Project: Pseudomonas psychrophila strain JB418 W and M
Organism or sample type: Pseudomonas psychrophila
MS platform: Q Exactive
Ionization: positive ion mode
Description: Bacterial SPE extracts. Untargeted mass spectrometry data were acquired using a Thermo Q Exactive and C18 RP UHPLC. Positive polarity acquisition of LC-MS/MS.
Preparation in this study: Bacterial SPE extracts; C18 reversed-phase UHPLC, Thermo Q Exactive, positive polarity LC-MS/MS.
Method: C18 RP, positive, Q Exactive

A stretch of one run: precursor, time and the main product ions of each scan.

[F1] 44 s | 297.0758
Dominant, > 70 % at m/z 84.9598 297.0759.
Minor, 10–30 % at m/z 102.9702.
Trace, ≤ 10 % at m/z 91.8685 123.0036 130.1297 279.0638.

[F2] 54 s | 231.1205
Dominant, > 70 % at m/z 231.1208.
Minor, 10–30 % at m/z 84.9599 85.0286 192.9108.
Trace, ≤ 10 % at m/z 86.0800 174.9000.

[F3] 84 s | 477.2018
Dominant, > 70 % at m/z 299.0914.
Major, 30–70 % at m/z 84.9598.
Minor, 10–30 % at m/z 271.0973 281.0799 317.1025.
Trace, ≤ 10 % at m/z 102.9702 202.2021 253.0856 289.1074 299.1246 300.0938 444.8896.

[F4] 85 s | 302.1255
Dominant, > 70 % at m/z 279.1098.
Major, 30–70 % at m/z 180.0413 302.1243.
Minor, 10–30 % at m/z 70.0655.
Trace, ≤ 10 % at m/z 88.9529 91.8684 126.9753 136.0751 136.8190 151.1236 151.9133 162.0308 216.0971 261.1245 277.1146 280.1146.

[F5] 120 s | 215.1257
Dominant, > 70 % at m/z 215.1255.
Minor, 10–30 % at m/z 84.9598 157.0263 158.9283 176.9378.
Trace, ≤ 10 % at m/z 54.9052 63.0028 119.9898 180.0789.

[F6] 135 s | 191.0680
Dominant, > 70 % at m/z 191.0677.
Minor, 10–30 % at m/z 120.0480 173.0713.
Trace, ≤ 10 % at m/z 63.9360 101.8886 120.0802 131.0854 138.0333 149.0974.

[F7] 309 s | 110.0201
Dominant, > 70 % at m/z 87.0042.
Minor, 10–30 % at m/z 77.9990.
Trace, ≤ 10 % at m/z 67.0546 72.9374 81.0700 86.0066 88.0043 96.0094.

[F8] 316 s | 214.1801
Dominant, > 70 % at m/z 214.1803.
Minor, 10–30 % at m/z 84.9599 158.9278 176.9382.
Trace, ≤ 10 % at m/z 57.0704 91.8660 92.1066 194.9485 197.2493 204.9340.

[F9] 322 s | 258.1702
Dominant, > 70 % at m/z 258.1703.
Minor, 10–30 % at m/z 140.0682.
Trace, ≤ 10 % at m/z 86.0965 142.1751.

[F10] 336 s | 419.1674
Dominant, > 70 % at m/z 391.1468.
Minor, 10–30 % at m/z 373.1370 409.1575.
Trace, ≤ 10 % at m/z 69.9560 71.9042 91.8634 91.8688 112.0466 129.9518 270.2450 329.0892 392.1522 414.1636.

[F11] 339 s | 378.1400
Dominant, > 70 % at m/z 373.1358.
Minor, 10–30 % at m/z 277.0059 374.1393.
Trace, ≤ 10 % at m/z 85.8851 258.9965 298.8420 337.1128 355.1268.

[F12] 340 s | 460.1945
Dominant, > 70 % at m/z 391.1464.
Minor, 10–30 % at m/z 119.0855 373.1352 409.1542 414.1628.
Trace, ≤ 10 % at m/z 392.1513 396.1508.

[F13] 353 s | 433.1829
Dominant, > 70 % at m/z 405.1624.
Major, 30–70 % at m/z 387.1513.
Minor, 10–30 % at m/z 423.1733.
Trace, ≤ 10 % at m/z 66.9944 164.9708 193.9023 228.7549 237.9541 351.1265 351.2487 406.1653 428.1788.

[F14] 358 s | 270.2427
Dominant, > 70 % at m/z 270.2425.
Trace, ≤ 10 % at m/z 57.0702 84.9598 141.9934 165.8642 212.2313.

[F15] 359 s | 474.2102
Dominant, > 70 % at m/z 405.1619.
Minor, 10–30 % at m/z 387.1517 423.1738 428.1788.
Trace, ≤ 10 % at m/z 351.1294 369.1429 406.1653 410.1675.

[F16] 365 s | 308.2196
Dominant, > 70 % at m/z 308.2199.
Minor, 10–30 % at m/z 95.0857 109.1012.
Trace, ≤ 10 % at m/z 55.0549 83.0858 84.9597 123.1164 135.1170 215.2580 235.1705.

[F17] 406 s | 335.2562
Dominant, > 70 % at m/z 335.2556.
Trace, ≤ 10 % at m/z 95.0858 97.0406 109.1016 123.1171 273.1942 289.1697 301.9125.

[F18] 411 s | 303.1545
Dominant, > 70 % at m/z 303.1539.
Minor, 10–30 % at m/z 234.9504 245.1491.
Trace, ≤ 10 % at m/z 57.9612 106.9113.

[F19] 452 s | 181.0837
Dominant, > 70 % at m/z 116.9719.
Minor, 10–30 % at m/z 123.0418 139.9880.
Trace, ≤ 10 % at m/z 56.9653 57.9353 98.9614 123.0804 181.0844.

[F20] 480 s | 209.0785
Dominant, > 70 % at m/z 117.9595.
Minor, 10–30 % at m/z 84.9600 135.9701 149.0601 209.0784.
Trace, ≤ 10 % at m/z 118.9677 185.9981.

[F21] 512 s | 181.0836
Dominant, > 70 % at m/z 116.9720.
Minor, 10–30 % at m/z 123.0416 139.9877.
Trace, ≤ 10 % at m/z 57.9353 98.9616 123.0807 135.0801 135.0906 181.0840.

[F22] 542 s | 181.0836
Dominant, > 70 % at m/z 116.9720.
Minor, 10–30 % at m/z 123.0418 139.9879.
Trace, ≤ 10 % at m/z 53.9226 57.9353 96.1304 98.9614 113.9640 123.0807 131.9747 140.0678 148.9615 181.0834.

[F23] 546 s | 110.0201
Dominant, > 70 % at m/z 87.0042.
Minor, 10–30 % at m/z 77.9989.
Trace, ≤ 10 % at m/z 67.0546 69.0450 81.0700 86.0065 88.0045 93.0447 96.0093.
